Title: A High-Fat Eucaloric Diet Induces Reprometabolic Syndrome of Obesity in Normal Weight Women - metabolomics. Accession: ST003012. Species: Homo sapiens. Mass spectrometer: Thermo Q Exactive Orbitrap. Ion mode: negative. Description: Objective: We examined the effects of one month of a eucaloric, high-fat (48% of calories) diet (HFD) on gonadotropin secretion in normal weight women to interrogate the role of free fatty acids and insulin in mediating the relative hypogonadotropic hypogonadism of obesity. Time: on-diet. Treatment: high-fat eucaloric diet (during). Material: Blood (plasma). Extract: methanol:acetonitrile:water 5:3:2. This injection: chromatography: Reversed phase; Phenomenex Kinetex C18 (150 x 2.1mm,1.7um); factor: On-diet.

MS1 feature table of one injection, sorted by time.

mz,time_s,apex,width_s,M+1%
158.035,218,1.9e5,10,-
250.085,218,1.7e5,27,-
276.101,218,1.5e5,7,-
185.046,218,1.4e5,16,-
114.008,218,1.3e5,9,-
103.016,218,1.3e5,4,-
142.015,218,9.8e4,9,-
159.050,218,9.4e4,23,-
137.082,218,8.8e4,10,-
140.009,218,7.5e4,3,-
98.011,218,7.1e4,2,-
174.030,218,6.3e4,5,-
129.019,218,6.2e4,3,-
121.022,218,5.9e4,3,-
176.065,218,5.1e4,6,-
238.085,218,3.2e5,27,-
158.054,218,2.5e5,27,-
311.296,218,1.1e5,3,-
218.068,218,1.1e5,45,-
265.096,218,9.6e4,4,-
306.122,218,8.6e4,11,-
212.077,218,8.1e4,11,-
236.069,218,7.5e4,6,-
280.095,218,6.7e4,9,-
864.577,218,6.5e4,3,-
142.040,219,3.8e5,28,-
164.046,219,3.4e5,39,-
248.080,219,1.0e5,13,-
149.035,219,7.4e4,22,-
238.093,219,7.1e4,8,-
271.095,219,5.2e4,7,-
65.997,219,4.0e5,33,-
138.030,219,3.1e5,30,-
102.008,219,2.4e5,5,-
177.041,219,1.7e5,9,-
108.032,219,1.7e5,15,-
121.003,219,1.4e5,9,-
93.019,219,1.3e5,14,-
132.030,219,1.2e5,8,-
109.998,219,1.0e5,8,-
157.015,219,8.7e4,6,-
105.019,219,7.3e4,5,-
112.014,219,7.3e4,8,-
277.003,219,6.1e4,3,-
109.003,219,2.3e5,16,-
80.000,219,2.0e5,4,-
107.011,219,1.6e5,4,-
121.014,219,1.5e5,9,-
76.987,219,9.0e4,12,-
158.975,220,1.8e5,11,-
83.026,220,7.3e4,2,-
172.051,220,1.1e5,38,-
77.013,220,1.1e5,37,-
141.029,220,9.7e4,28,-
194.047,220,5.9e4,2,-
72.992,221,1.5e5,48,-
154.025,221,7.3e4,5,-
171.042,221,7.2e4,13,-
197.066,221,5.6e4,4,-
140.024,221,9.2e4,26,-
106.048,221,7.0e4,9,-
159.942,222,8.6e4,13,-
417.341,222,8.2e4,8,-
238.093,222,6.6e4,4,-
116.914,222,9.7e4,8,-
128.009,222,7.2e4,4,-
142.943,222,6.5e4,4,-
182.950,223,1.6e5,11,-
262.988,223,7.6e4,9,-
612.386,223,6.4e4,6,-
66.016,223,5.8e4,11,-
285.111,223,5.1e4,3,-
170.046,223,4.2e5,23,-
182.046,223,3.8e5,26,-
197.057,223,3.0e5,20,-
141.019,223,2.7e5,2,-
156.031,223,2.0e5,2,-
156.944,223,1.9e5,12,-
132.922,223,1.8e5,10,-
162.041,223,1.6e5,16,-
162.030,223,1.5e5,23,-
208.062,223,1.3e5,27,-
148.014,223,1.3e5,15,-
198.042,223,1.3e5,8,-
213.053,223,1.2e5,14,-
225.053,223,7.8e4,2,-
183.030,223,7.4e4,5,-
160.942,223,4.7e4,3,-
123.019,223,2.8e5,33,-
116.933,223,2.3e5,10,-
185.057,223,2.2e5,27,-
241.084,223,2.1e5,27,-
205.966,223,1.7e5,2,-
209.058,223,1.3e5,9,-
144.030,223,1.1e5,9,-
140.939,223,1.1e5,16,-
290.116,223,1.1e5,4,-
240.089,223,9.9e4,4,-
269.116,223,9.6e4,6,-
114.948,223,8.5e4,8,-
153.030,223,8.4e4,5,-
148.025,223,8.1e4,8,-
294.111,223,7.2e4,2,-
147.075,223,6.9e4,5,-
344.138,223,6.9e4,3,-
125.928,223,6.6e4,6,-
148.034,223,6.2e4,2,-
124.058,223,6.1e4,4,-
189.097,223,5.1e4,4,-
158.059,223,6.7e4,14,-
180.041,224,6.2e4,5,-
258.100,224,4.9e4,5,-
192.082,224,1.1e5,3,-
151.070,224,6.0e4,9,-
126.066,224,4.8e4,4,-
185.074,224,1.1e5,4,-
885.551,225,3.3e5,4,52
194.049,225,2.2e5,2,-
201.957,225,1.7e5,7,-
178.066,225,1.4e5,4,-
861.550,225,8.4e4,2,-
100.925,225,7.7e4,9,-
200.986,225,5.3e4,2,-
288.073,225,1.9e5,1,-
898.492,225,1.7e5,3,54
595.495,225,1.7e5,5,48
700.530,225,1.4e5,4,-
134.893,225,1.2e5,4,-
755.580,225,1.1e5,4,-
688.582,225,8.1e4,5,-
253.217,225,7.6e4,5,-
874.492,225,7.0e4,3,-
857.520,225,6.5e4,2,-
168.077,225,6.3e4,3,-
241.217,225,6.1e4,3,-
99.007,225,4.5e4,19,-
113.071,225,4.5e4,1,-
217.854,226,1.9e5,6,-
161.913,226,6.7e4,2,-
754.577,226,2.5e5,3,-
728.560,226,2.0e5,3,-
844.608,226,1.7e5,2,32
890.593,226,1.2e5,2,43
201.906,226,1.0e5,3,-
257.847,226,9.6e4,3,-
748.530,226,8.6e4,2,-
174.886,226,8.6e4,2,-
91.841,226,8.5e4,1,-
871.692,226,7.8e4,2,79
752.561,226,7.4e4,3,-
722.514,226,7.3e4,3,-
790.563,226,7.1e4,6,65
900.498,226,5.7e4,2,-
766.540,226,5.3e4,3,-
923.493,226,5.2e4,2,-
305.198,226,4.1e4,2,-
238.913,226,3.9e4,1,-
126.055,226,3.5e4,3,-
256.846,227,4.3e5,3,-
830.593,227,1.7e5,3,52
351.203,227,1.6e5,3,-
876.577,227,1.2e5,3,53
164.034,227,8.2e4,2,-
207.105,227,7.7e4,4,-
857.676,227,6.8e4,5,-
750.545,227,6.6e4,3,-
105.018,227,6.5e4,8,-
598.371,227,5.3e4,3,-
453.271,227,5.3e4,4,-
239.060,227,5.1e4,2,-
254.852,227,4.6e4,3,-
241.075,227,3.0e4,3,-
285.083,227,3.9e5,3,-
252.903,227,1.1e5,2,-
91.842,227,1.0e5,2,-
102.955,227,9.6e4,3,-
870.548,227,6.0e4,3,71
334.907,227,4.8e4,2,-
104.953,227,3.1e4,2,-
248.961,227,3.4e5,2,-
91.002,227,3.1e5,2,-
173.056,227,2.3e5,2,-
524.279,227,2.2e5,4,31
894.549,227,1.8e5,3,44
330.964,227,1.3e5,2,-
316.948,227,1.2e5,2,-
776.546,227,1.1e5,4,-
129.975,227,1.0e5,3,-
102.018,227,8.6e4,4,-
320.891,227,7.1e4,2,-
185.915,227,7.0e4,3,-
274.886,227,6.5e4,2,-
342.873,227,6.2e4,2,-
920.562,227,4.2e4,2,-
266.919,227,4.0e4,3,-
89.175,227,4.0e4,2,-
180.972,228,3.3e5,2,-
196.022,228,3.0e5,1,-
101.932,228,2.6e5,5,-
262.976,228,2.2e5,2,-
